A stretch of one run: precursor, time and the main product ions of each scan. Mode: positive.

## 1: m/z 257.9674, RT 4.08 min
234.949, 100%; 216.941, 57%; 198.930, 52%; 252.959, 36%; 235.949, 19%; 194.911, 18%; 236.953, 17%; 257.969, 16%
200.920, 14%; 200.949, 14%; 217.939, 13%; 115.971, 12%; 199.929, 11%; 140.915, 11%

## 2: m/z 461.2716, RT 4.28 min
461.272, 100%; 300.906, 12%; 459.243, 12%; 245.247, 10%; 367.797, 9%; 290.884, 9%; 378.364, 9%; 306.135, 9%
360.868, 9%; 321.087, 8%; 392.875, 8%; 327.891, 8%; 415.826, 8%; 324.829, 8%

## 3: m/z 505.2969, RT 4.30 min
505.300, 100%; 368.890, 12%; 444.822, 11%; 316.337, 9%; 390.804, 8%; 455.313, 8%; 421.172, 8%; 452.816, 8%
350.862, 7%; 351.860, 7%; 415.701, 7%; 495.812, 7%; 322.889, 7%; 484.475, 7%

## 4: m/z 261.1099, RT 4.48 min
261.111, 100%; 198.930, 17%; 234.953, 16%; 236.943, 12%; 248.943, 11%; 200.922, 10%; 134.938, 10%; 244.930, 9%
212.928, 9%; 230.927, 9%; 213.067, 8%; 216.942, 8%; 235.946, 7%; 195.063, 7%

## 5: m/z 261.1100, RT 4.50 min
261.109, 100%; 234.952, 17%; 230.930, 16%; 198.935, 15%; 235.951, 14%; 236.948, 12%; 200.928, 11%; 124.976, 10%
248.945, 10%; 226.926, 10%; 180.948, 9%; 198.957, 9%; 194.912, 8%; 218.929, 8%

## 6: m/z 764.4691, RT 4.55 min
764.475, 100%; 360.223, 21%; 292.166, 16%; 247.149, 14%; 390.253, 13%; 439.240, 12%; 665.407, 11%; 404.230, 10%
213.164, 10%; 197.159, 9%; 129.103, 9%; 581.313, 9%; 403.261, 9%; 473.330, 9%

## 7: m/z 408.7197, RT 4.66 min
408.721, 100%; 340.181, 11%; 400.205, 10%; 302.160, 8%; 330.675, 7%; 233.935, 7%; 336.876, 7%; 380.192, 6%
232.936, 5%; 314.208, 5%; 399.720, 5%; 351.860, 5%; 384.922, 5%; 362.920, 5%

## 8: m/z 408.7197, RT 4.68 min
408.719, 100%; 406.714, 23%; 406.212, 20%; 400.718, 17%; 241.938, 12%; 394.719, 11%; 375.892, 9%; 407.216, 9%
351.865, 9%; 359.209, 8%; 370.686, 8%; 331.848, 8%; 309.131, 7%; 359.243, 7%

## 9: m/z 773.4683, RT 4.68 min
773.469, 100%; 159.090, 23%; 315.183, 21%; 227.178, 19%; 247.143, 17%; 261.160, 15%; 298.161, 15%; 292.167, 14%
129.102, 13%; 360.225, 13%; 587.391, 12%; 417.247, 9%; 233.162, 8%; 270.165, 8%

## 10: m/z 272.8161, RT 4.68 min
234.951, 100%; 216.943, 47%; 272.820, 40%; 257.968, 31%; 198.930, 28%; 252.960, 21%; 271.147, 14%; 260.912, 12%
261.930, 11%; 158.979, 9%; 214.917, 9%; 240.938, 8%; 170.065, 8%; 271.200, 8%

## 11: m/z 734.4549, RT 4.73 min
734.458, 100%; 129.103, 46%; 247.145, 45%; 213.160, 43%; 276.171, 43%; 120.082, 42%; 248.146, 26%; 360.229, 22%
635.385, 19%; 185.163, 19%; 231.151, 19%; 522.300, 18%; 361.234, 16%; 516.318, 16%

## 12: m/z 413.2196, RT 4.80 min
413.221, 100%; 130.065, 16%; 325.159, 6%; 348.694, 6%; 288.886, 5%; 265.143, 5%; 358.871, 4%; 350.869, 4%
329.887, 4%; 331.884, 4%; 171.071, 4%; 318.897, 4%; 382.331, 4%; 359.189, 4%

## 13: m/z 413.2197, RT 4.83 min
413.221, 100%; 130.066, 53%; 404.709, 11%; 348.691, 8%; 349.183, 8%; 265.152, 7%; 341.235, 7%; 405.204, 6%
297.173, 6%; 404.220, 6%; 345.684, 6%; 340.188, 6%; 389.865, 6%; 370.158, 6%

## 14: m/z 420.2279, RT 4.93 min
420.227, 100%; 130.066, 9%; 347.682, 5%; 356.189, 4%; 321.886, 4%; 313.201, 4%; 356.210, 3%; 355.693, 3%
360.873, 3%; 371.888, 3%; 412.216, 3%; 331.142, 3%; 131.068, 3%; 306.187, 3%

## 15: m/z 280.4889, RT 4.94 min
130.067, 100%; 224.894, 50%; 234.904, 39%; 236.954, 39%; 255.143, 38%; 218.944, 34%; 170.059, 33%; 232.912, 32%
225.022, 31%; 212.108, 30%; 256.126, 29%; 234.946, 29%; 223.051, 28%; 228.995, 28%

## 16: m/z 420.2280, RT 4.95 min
420.229, 100%; 130.064, 32%; 355.702, 7%; 347.181, 5%; 347.686, 4%; 299.158, 4%; 354.693, 4%; 332.174, 4%
131.068, 3%; 389.697, 3%; 327.205, 3%; 207.129, 3%; 356.190, 3%; 286.155, 3%

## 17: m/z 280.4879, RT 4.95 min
130.067, 100%; 269.920, 37%; 211.078, 28%; 218.939, 26%; 200.928, 25%; 232.132, 24%; 185.916, 23%; 198.934, 23%
202.958, 23%; 250.095, 23%; 275.162, 23%; 278.918, 23%; 274.815, 22%; 152.108, 22%

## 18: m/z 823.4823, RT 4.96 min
823.484, 100%; 420.735, 9%; 795.472, 8%; 421.240, 6%; 679.002, 4%; 573.896, 3%; 773.059, 3%; 420.230, 3%

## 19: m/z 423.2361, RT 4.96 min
420.731, 100%; 420.226, 71%; 421.232, 37%; 130.066, 26%; 423.235, 20%; 421.732, 17%; 313.201, 10%; 355.698, 8%
170.060, 8%; 380.912, 7%; 411.720, 7%; 131.070, 7%; 199.087, 7%; 398.215, 7%

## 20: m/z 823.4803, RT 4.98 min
823.483, 100%; 420.224, 8%; 420.729, 8%; 796.472, 8%; 374.898, 7%; 423.235, 7%; 621.741, 6%; 728.650, 6%
410.224, 6%; 347.675, 6%; 732.564, 6%; 783.118, 5%

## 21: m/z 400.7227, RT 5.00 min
400.722, 100%; 392.215, 15%; 322.695, 9%; 327.191, 9%; 356.838, 8%; 392.712, 7%; 336.680, 7%; 330.180, 7%
369.891, 6%; 347.166, 6%; 322.672, 6%; 330.893, 5%; 282.909, 5%; 322.896, 5%

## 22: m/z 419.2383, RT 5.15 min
419.240, 100%; 380.899, 19%; 366.869, 15%; 284.878, 14%; 342.361, 12%; 352.831, 12%; 330.882, 12%; 290.894, 11%
350.866, 11%; 329.896, 10%; 328.893, 10%; 316.875, 9%; 324.862, 9%; 344.883, 9%

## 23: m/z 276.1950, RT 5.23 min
234.951, 100%; 216.943, 45%; 198.931, 42%; 252.964, 20%; 257.967, 16%; 235.953, 14%; 180.947, 13%; 236.948, 10%
230.932, 10%; 276.197, 10%; 259.965, 10%; 199.927, 7%; 217.943, 6%; 162.937, 6%

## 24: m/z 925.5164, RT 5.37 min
922.002, 100%; 923.019, 52%; 925.509, 15%; 789.990, 13%; 723.122, 10%; 245.942, 8%; 677.986, 8%; 838.592, 8%
790.974, 6%; 657.956, 5%

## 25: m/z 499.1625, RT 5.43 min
499.164, 100%; 124.991, 20%; 471.175, 15%; 437.199, 12%; 259.063, 10%; 293.069, 8%; 251.055, 8%; 235.060, 8%
98.975, 8%; 155.004, 8%; 234.932, 8%; 185.014, 7%; 489.174, 7%; 369.393, 7%

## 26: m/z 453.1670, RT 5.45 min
453.168, 100%; 379.841, 4%; 451.276, 4%; 414.870, 3%; 392.299, 3%; 279.932, 3%; 280.934, 3%; 384.021, 2%
424.513, 2%; 417.825, 2%; 378.840, 2%; 418.325, 2%; 433.862, 2%; 222.962, 2%

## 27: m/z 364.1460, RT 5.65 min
136.922, 100%; 154.933, 46%; 172.942, 39%; 341.128, 35%; 323.120, 19%; 192.878, 17%; 190.952, 16%; 261.176, 13%
329.885, 12%; 305.111, 12%; 272.835, 12%; 327.871, 11%; 152.953, 10%; 265.088, 10%

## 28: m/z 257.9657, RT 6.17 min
234.949, 100%; 216.940, 57%; 198.929, 41%; 252.952, 40%; 158.927, 24%; 140.920, 21%; 217.932, 17%; 212.925, 17%
236.951, 15%; 235.948, 14%; 230.932, 14%; 200.919, 13%; 199.923, 13%; 196.905, 12%

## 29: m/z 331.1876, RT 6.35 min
331.187, 100%; 272.885, 15%; 276.155, 15%; 290.900, 14%; 281.888, 13%; 299.904, 10%; 297.897, 9%; 308.905, 9%
301.901, 8%; 314.373, 7%; 327.882, 7%; 269.917, 6%; 306.910, 6%; 233.941, 6%

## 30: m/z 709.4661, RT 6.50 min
709.469, 100%; 598.154, 8%; 612.469, 8%; 500.802, 7%; 448.821, 7%; 687.830, 7%; 596.762, 6%; 661.730, 5%

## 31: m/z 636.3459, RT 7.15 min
636.345, 100%; 446.863, 42%; 428.842, 16%; 633.853, 13%; 429.851, 12%; 447.861, 12%; 410.836, 12%; 633.332, 11%
464.881, 11%; 339.174, 9%; 310.041, 9%; 511.473, 8%; 542.851, 8%; 547.771, 8%

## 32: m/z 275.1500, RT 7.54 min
234.954, 100%; 216.943, 41%; 257.969, 30%; 198.930, 30%; 214.919, 19%; 232.932, 18%; 261.914, 16%; 252.965, 15%
230.933, 14%; 212.018, 14%; 212.918, 13%; 180.948, 12%; 235.950, 11%; 250.941, 11%

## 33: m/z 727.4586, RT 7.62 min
727.460, 100%; 641.351, 3%; 463.264, 3%; 184.073, 3%; 287.149, 2%; 243.118, 2%; 214.111, 2%; 668.723, 2%
186.088, 2%; 375.214, 2%; 607.714, 2%; 579.770, 2%; 687.705, 1%; 271.161, 1%

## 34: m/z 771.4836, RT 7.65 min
771.485, 100%; 184.073, 2%; 685.363, 1%; 650.292, 1%; 768.603, 1%; 155.077, 1%; 739.480, 1%; 615.638, 1%
696.220, 1%; 727.132, 1%; 551.284, 1%; 608.229, 1%; 619.864, 1%; 517.396, 1%

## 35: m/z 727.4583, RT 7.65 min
727.459, 100%; 641.341, 3%; 490.781, 2%; 456.530, 2%; 656.025, 2%; 545.811, 2%; 593.226, 2%; 594.763, 2%
184.067, 1%

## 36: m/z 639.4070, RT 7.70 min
639.406, 100%; 464.871, 3%; 553.301, 3%; 554.320, 3%; 552.573, 2%; 287.153, 2%; 410.824, 2%; 184.120, 2%
513.241, 2%; 136.937, 1%; 275.171, 1%; 171.067, 1%; 228.136, 1%; 568.332, 1%

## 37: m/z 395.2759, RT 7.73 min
395.278, 100%; 377.900, 12%; 368.865, 10%; 318.853, 10%; 354.877, 9%; 228.919, 8%; 340.993, 8%; 341.389, 8%
357.868, 8%; 370.184, 8%; 281.107, 8%; 331.881, 8%; 155.012, 8%; 338.884, 7%

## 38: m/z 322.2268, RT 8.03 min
322.230, 100%; 303.185, 17%; 223.049, 10%; 298.916, 9%; 267.160, 8%; 131.000, 8%; 285.176, 8%; 226.137, 8%
112.029, 7%; 217.126, 7%; 286.062, 6%; 95.086, 5%; 234.905, 5%; 285.240, 4%

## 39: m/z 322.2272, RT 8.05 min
322.227, 100%; 303.185, 16%; 131.003, 12%; 285.177, 12%; 267.167, 11%; 217.130, 10%; 223.048, 9%; 112.028, 7%
268.875, 5%; 149.013, 4%; 289.168, 4%; 211.202, 3%; 95.082, 3%; 304.187, 3%

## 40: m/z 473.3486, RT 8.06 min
322.227, 100%; 322.727, 44%; 323.227, 20%; 285.243, 18%; 223.050, 18%; 217.130, 18%; 303.181, 16%; 285.169, 15%
359.216, 13%; 321.235, 12%; 473.349, 12%; 112.027, 12%; 320.727, 11%; 211.212, 10%

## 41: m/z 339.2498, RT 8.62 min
339.249, 100%; 291.888, 12%; 318.924, 11%; 277.902, 10%; 296.918, 10%; 297.168, 9%; 331.884, 9%; 266.028, 9%
269.931, 9%; 219.239, 9%; 314.928, 9%; 245.882, 8%; 222.928, 8%; 282.903, 8%

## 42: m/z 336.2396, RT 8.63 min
276.906, 100%; 294.921, 87%; 220.999, 51%; 278.918, 46%; 312.927, 45%; 179.979, 42%; 197.986, 42%; 272.781, 39%
290.901, 39%; 295.908, 38%; 235.083, 34%; 306.834, 34%; 317.214, 34%; 199.982, 33%

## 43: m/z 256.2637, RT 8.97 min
256.264, 100%; 234.939, 20%; 198.920, 11%; 230.933, 11%; 239.930, 7%; 216.934, 6%; 214.918, 5%; 190.969, 5%
207.141, 5%; 114.005, 5%; 217.963, 5%; 133.103, 5%; 158.926, 5%; 199.128, 5%

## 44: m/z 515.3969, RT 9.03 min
350.259, 100%; 350.761, 39%; 112.029, 25%; 515.396, 20%; 231.143, 15%; 223.050, 13%; 351.262, 13%; 387.240, 7%
313.207, 5%; 352.254, 5%; 331.216, 4%; 131.001, 3%; 149.011, 3%; 121.034, 3%

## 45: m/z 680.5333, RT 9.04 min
353.267, 100%; 350.259, 30%; 515.396, 22%; 354.271, 17%; 515.899, 16%; 231.144, 14%; 350.761, 13%; 516.399, 6%
351.260, 4%; 112.028, 4%; 223.049, 2%

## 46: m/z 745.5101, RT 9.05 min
331.218, 100%; 313.207, 92%; 295.195, 88%; 415.237, 78%; 184.074, 38%; 369.235, 27%; 387.245, 25%; 314.210, 22%
332.220, 19%; 433.243, 17%; 745.520, 16%; 699.516, 16%; 296.198, 15%; 339.219, 9%

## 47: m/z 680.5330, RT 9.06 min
353.267, 100%; 354.269, 18%; 515.394, 14%; 350.260, 14%; 350.763, 9%; 231.143, 9%; 515.899, 9%; 516.399, 4%
350.308, 3%; 646.141, 3%; 355.275, 3%; 112.029, 3%; 677.481, 3%; 406.279, 3%

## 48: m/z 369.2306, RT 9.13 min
350.259, 100%; 350.760, 54%; 112.029, 15%; 331.216, 14%; 223.049, 12%; 313.205, 10%; 295.195, 8%; 351.262, 8%
131.002, 5%; 231.140, 5%; 351.764, 4%; 296.195, 4%; 314.207, 3%; 359.266, 3%

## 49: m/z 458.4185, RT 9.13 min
415.236, 100%; 331.215, 63%; 313.205, 54%; 295.196, 47%; 369.234, 30%; 416.240, 29%; 296.194, 25%; 458.421, 21%
314.210, 18%; 417.250, 12%; 433.244, 12%; 370.241, 10%; 156.148, 9%; 437.239, 8%

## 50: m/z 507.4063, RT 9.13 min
342.268, 100%; 342.771, 46%; 207.070, 43%; 343.265, 41%; 371.265, 30%; 372.264, 22%; 313.268, 18%; 223.156, 14%
343.776, 10%; 239.234, 10%; 373.265, 9%; 295.194, 9%; 389.275, 9%; 447.199, 7%

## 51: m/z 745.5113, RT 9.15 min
415.236, 100%; 331.215, 83%; 313.206, 78%; 295.195, 61%; 699.505, 52%; 745.513, 33%; 416.239, 24%; 700.515, 17%
332.220, 15%; 369.231, 15%; 387.241, 15%; 314.210, 14%; 433.249, 10%; 184.074, 8%

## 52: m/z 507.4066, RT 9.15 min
342.269, 100%; 342.771, 59%; 343.269, 35%; 371.264, 23%; 313.275, 17%; 372.267, 14%; 507.406, 14%; 343.769, 13%
390.277, 13%; 208.073, 10%; 104.039, 8%; 109.101, 7%; 159.058, 7%; 207.070, 6%

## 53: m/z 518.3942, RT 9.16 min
350.259, 100%; 350.760, 71%; 515.896, 23%; 351.261, 20%; 231.143, 19%; 515.397, 17%; 313.205, 14%; 223.048, 13%
387.241, 13%; 112.028, 12%; 331.216, 10%; 516.399, 10%; 295.194, 10%; 131.000, 7%

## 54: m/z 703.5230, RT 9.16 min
685.501, 100%; 135.011, 62%; 686.505, 51%; 373.238, 28%; 374.240, 23%; 335.228, 18%; 566.545, 17%; 340.322, 17%
538.396, 13%; 361.242, 13%; 239.239, 13%; 447.282, 12%; 313.275, 12%; 536.875, 10%

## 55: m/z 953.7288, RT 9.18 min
623.454, 100%; 624.460, 50%; 313.204, 31%; 331.217, 23%; 699.495, 22%; 953.724, 21%; 387.241, 19%; 332.212, 19%
625.456, 19%; 293.186, 17%; 311.191, 16%; 624.560, 16%; 369.229, 15%; 370.231, 10%

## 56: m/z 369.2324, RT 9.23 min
350.258, 100%; 350.760, 42%; 223.047, 12%; 295.197, 11%; 313.205, 8%; 331.218, 8%; 351.261, 7%; 131.001, 7%
149.010, 6%; 281.178, 4%; 299.190, 4%; 351.764, 4%; 367.227, 3%; 359.264, 3%

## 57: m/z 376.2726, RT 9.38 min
376.273, 100%; 230.937, 29%; 350.399, 22%; 327.386, 18%; 321.224, 18%; 184.050, 18%; 316.866, 16%; 334.903, 15%
131.006, 14%; 331.212, 14%; 311.193, 13%

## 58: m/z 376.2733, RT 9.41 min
376.270, 100%; 112.035, 84%; 367.229, 66%; 304.981, 49%; 332.878, 47%; 212.954, 44%; 332.037, 43%; 326.903, 41%
125.096, 40%; 230.919, 40%; 301.902, 38%; 354.882, 38%; 319.196, 37%; 223.043, 36%

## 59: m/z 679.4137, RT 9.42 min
679.416, 100%; 677.492, 6%; 285.241, 5%; 301.170, 4%; 184.071, 4%; 564.039, 4%; 219.173, 4%; 220.177, 4%
343.189, 4%; 360.737, 4%; 264.277, 3%; 119.085, 3%; 401.229, 3%

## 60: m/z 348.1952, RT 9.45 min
219.175, 100%; 335.153, 46%; 348.195, 46%; 317.143, 32%; 203.143, 20%; 220.177, 18%; 336.154, 9%; 318.145, 8%
175.029, 6%; 193.039, 5%; 127.007, 5%; 236.115, 4%; 319.153, 3%; 259.164, 3%

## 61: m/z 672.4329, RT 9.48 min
672.433, 100%; 357.233, 32%; 593.168, 15%; 339.213, 14%; 669.397, 14%; 414.290, 13%; 458.842, 13%; 630.774, 13%
620.581, 12%; 337.205, 12%; 613.547, 12%; 398.853, 12%; 402.731, 12%; 530.398, 11%

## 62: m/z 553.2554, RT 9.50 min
553.255, 100%; 376.276, 16%; 376.775, 9%; 339.219, 8%; 419.176, 5%; 223.054, 4%; 131.010, 3%; 357.233, 3%
163.021, 3%; 368.865, 3%; 479.297, 3%; 216.135, 2%; 244.156, 2%; 308.250, 2%

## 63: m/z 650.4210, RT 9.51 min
650.423, 100%; 367.283, 15%; 122.095, 14%; 362.056, 10%; 349.190, 10%; 309.235, 9%; 554.922, 9%; 364.288, 9%
647.448, 9%; 647.367, 9%; 612.168, 8%; 259.162, 8%; 553.299, 8%; 370.265, 7%

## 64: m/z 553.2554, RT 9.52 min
553.256, 100%; 419.185, 11%; 376.272, 6%; 420.183, 4%; 339.219, 3%; 112.027, 2%; 244.154, 2%; 376.774, 2%
357.248, 1%; 377.792, 1%; 149.138, 1%; 321.210, 1%; 131.001, 1%; 285.110, 1%

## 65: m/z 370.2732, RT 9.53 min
370.275, 100%; 368.285, 19%; 339.221, 15%; 340.220, 14%; 112.027, 12%; 244.154, 11%; 367.274, 10%; 357.226, 10%
309.211, 8%; 321.217, 8%; 223.048, 7%; 348.251, 7%; 121.100, 7%; 224.891, 7%

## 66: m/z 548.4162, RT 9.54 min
376.273, 100%; 370.771, 99%; 370.273, 75%; 112.027, 71%; 339.213, 49%; 244.149, 48%; 525.189, 47%; 228.980, 44%
368.881, 44%; 264.926, 42%; 509.944, 41%; 348.032, 40%; 370.326, 40%; 376.777, 40%

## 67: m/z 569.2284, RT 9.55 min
569.228, 100%; 525.212, 16%; 339.221, 14%; 479.215, 9%; 477.228, 8%; 228.914, 8%; 105.107, 8%; 507.043, 8%
408.784, 8%; 422.119, 8%; 372.898, 7%; 469.176, 7%; 221.957, 7%; 278.968, 7%

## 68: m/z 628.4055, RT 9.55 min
628.405, 100%; 625.399, 8%; 197.060, 7%; 553.252, 7%; 578.895, 7%; 574.110, 7%; 242.115, 7%; 593.156, 7%
308.079, 7%; 450.255, 7%; 458.351, 7%; 577.962, 7%; 376.756, 6%; 502.749, 5%

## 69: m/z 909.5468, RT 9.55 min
553.254, 100%; 554.261, 31%; 555.265, 14%; 553.895, 2%; 377.289, 2%; 554.365, 2%

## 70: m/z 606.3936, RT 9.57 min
606.393, 100%; 603.882, 8%; 603.387, 6%; 466.469, 5%; 301.114, 5%; 537.208, 4%; 491.830, 4%; 510.937, 4%
449.192, 4%; 456.742, 4%; 480.313, 4%; 435.980, 4%; 531.930, 4%; 272.016, 4%

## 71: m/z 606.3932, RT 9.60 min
606.394, 100%; 514.797, 9%; 445.268, 8%; 564.700, 8%; 434.760, 8%; 603.370, 7%; 466.449, 6%; 604.406, 6%
264.268, 5%

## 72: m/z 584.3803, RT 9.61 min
584.382, 100%; 475.496, 7%; 315.298, 7%; 243.156, 6%; 459.531, 6%; 447.208, 6%; 400.855, 5%; 581.421, 5%
539.296, 4%

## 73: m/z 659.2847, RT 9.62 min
659.286, 100%; 337.211, 6%; 495.259, 6%; 590.951, 5%; 522.512, 5%; 320.200, 4%; 420.335, 4%; 193.121, 4%
280.259, 4%; 327.706, 4%; 340.038, 4%; 251.238, 4%; 313.270, 4%; 328.924, 4%

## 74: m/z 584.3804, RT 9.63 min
584.378, 100%; 581.874, 9%; 582.389, 8%; 581.391, 5%; 252.048, 5%; 522.782, 5%; 203.028, 5%; 540.874, 5%
466.824, 4%; 226.951, 4%; 339.208, 3%; 345.212, 3%

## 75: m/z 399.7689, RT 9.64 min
376.653, 100%; 377.155, 38%; 365.146, 35%; 368.154, 29%; 147.117, 21%; 365.651, 17%; 356.136, 14%; 337.201, 11%
376.756, 9%; 322.217, 9%; 339.221, 9%; 365.234, 8%; 378.154, 8%; 319.214, 8%

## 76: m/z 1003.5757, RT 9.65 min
659.286, 100%; 660.289, 35%; 367.279, 11%; 661.289, 10%; 828.422, 7%; 828.930, 4%; 1003.577, 4%; 659.783, 4%
368.281, 3%; 665.794, 2%; 189.164, 2%; 829.429, 2%

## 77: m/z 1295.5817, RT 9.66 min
659.286, 100%; 660.291, 44%; 1295.581, 27%; 661.291, 12%; 977.435, 5%; 978.434, 5%; 977.934, 4%; 677.293, 2%
659.785, 2%; 978.931, 2%

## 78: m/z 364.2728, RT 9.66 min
364.275, 100%; 345.230, 16%; 327.221, 15%; 309.205, 13%; 112.027, 8%; 223.048, 7%; 238.150, 6%; 130.999, 6%
319.183, 6%; 328.225, 4%; 307.093, 4%; 338.262, 4%; 121.105, 4%; 288.126, 4%

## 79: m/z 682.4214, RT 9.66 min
682.419, 100%; 147.115, 35%; 638.312, 33%; 582.241, 24%; 339.286, 24%; 639.306, 22%; 637.302, 22%; 581.243, 16%
510.277, 15%; 526.197, 11%; 583.246, 10%; 364.282, 9%; 161.133, 8%; 581.149, 8%

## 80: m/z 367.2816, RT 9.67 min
367.283, 100%; 327.219, 15%; 364.773, 13%; 131.001, 11%; 309.206, 8%; 346.238, 7%; 147.119, 6%; 247.151, 6%
345.231, 5%; 350.280, 5%; 365.776, 5%; 364.265, 4%; 328.228, 4%; 365.278, 3%

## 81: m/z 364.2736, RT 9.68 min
364.272, 100%; 327.221, 17%; 345.232, 11%; 346.238, 10%; 309.218, 9%; 223.055, 8%; 112.030, 8%; 131.001, 6%
147.115, 6%; 310.219, 6%; 313.231, 5%; 149.012, 5%; 167.031, 5%; 319.197, 5%

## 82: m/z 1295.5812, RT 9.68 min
659.286, 100%; 660.288, 33%; 1295.577, 23%; 661.291, 13%; 977.454, 4%; 677.314, 3%; 655.512, 3%; 678.287, 2%
660.401, 2%

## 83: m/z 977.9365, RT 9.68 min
659.284, 100%; 660.292, 44%; 637.303, 16%; 977.938, 15%; 661.292, 12%; 581.238, 10%; 340.295, 10%; 638.293, 10%
975.574, 9%; 582.234, 9%; 339.285, 8%; 851.732, 7%; 327.293, 6%; 828.429, 6%

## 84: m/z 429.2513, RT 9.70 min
345.231, 100%; 327.220, 100%; 309.209, 98%; 429.252, 34%; 328.222, 32%; 310.211, 24%; 346.237, 22%; 349.234, 10%
426.824, 9%; 401.258, 9%; 363.242, 8%; 384.240, 7%; 402.252, 7%; 331.231, 6%

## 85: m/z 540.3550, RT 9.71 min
540.356, 100%; 507.495, 17%; 498.977, 9%; 498.484, 8%; 312.957, 7%; 364.770, 7%; 516.268, 7%; 237.983, 6%
136.925, 6%; 508.001, 6%; 537.846, 6%; 309.018, 6%; 402.344, 6%; 509.998, 6%

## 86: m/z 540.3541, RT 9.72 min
540.353, 100%; 498.487, 11%; 537.840, 6%; 479.319, 6%; 478.001, 6%; 537.348, 5%; 356.026, 5%; 240.098, 5%
368.064, 5%; 396.276, 5%; 336.936, 4%; 389.276, 4%; 349.227, 4%; 439.250, 4%

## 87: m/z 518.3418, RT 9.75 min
518.344, 100%; 270.313, 8%; 516.340, 8%; 510.740, 6%; 334.321, 6%; 363.042, 5%; 418.756, 5%; 515.348, 5%
202.947, 5%; 409.010, 5%; 493.204, 5%; 176.933, 5%; 467.805, 5%; 274.219, 5%

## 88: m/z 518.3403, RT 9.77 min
518.342, 100%; 515.387, 17%; 516.392, 9%; 184.072, 8%; 335.201, 8%; 408.925, 8%; 418.341, 8%; 301.014, 8%
345.204, 8%; 515.339, 8%; 457.693, 8%; 228.986, 8%; 340.842, 7%; 390.765, 7%

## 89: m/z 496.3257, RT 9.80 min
494.567, 100%; 496.333, 89%; 493.318, 9%; 186.057, 9%; 265.279, 8%; 348.886, 8%; 466.210, 8%; 476.720, 8%
419.183, 7%; 467.791, 7%; 367.885, 7%; 445.164, 7%; 494.337, 7%; 351.879, 7%

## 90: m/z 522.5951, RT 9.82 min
522.597, 100%; 436.741, 5%; 331.903, 5%; 396.759, 5%; 310.914, 5%; 311.903, 5%; 270.313, 5%; 347.850, 5%
378.786, 5%; 366.749, 4%; 504.338, 4%; 520.335, 4%; 230.022, 4%; 408.768, 4%

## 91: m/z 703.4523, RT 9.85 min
703.453, 100%; 184.075, 21%; 295.190, 6%; 701.471, 5%; 365.305, 3%; 564.529, 3%; 313.215, 3%; 573.939, 3%
576.414, 3%; 614.528, 3%; 138.054, 3%; 428.843, 3%; 445.688, 3%; 299.911, 3%

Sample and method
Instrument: maXis
Method: C18 reversed-phase UPLC, maXis Q-TOF, positive ESI
Time: baseline (visit 1)
Clinical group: chronic periodontitis
Study: Periodontitis
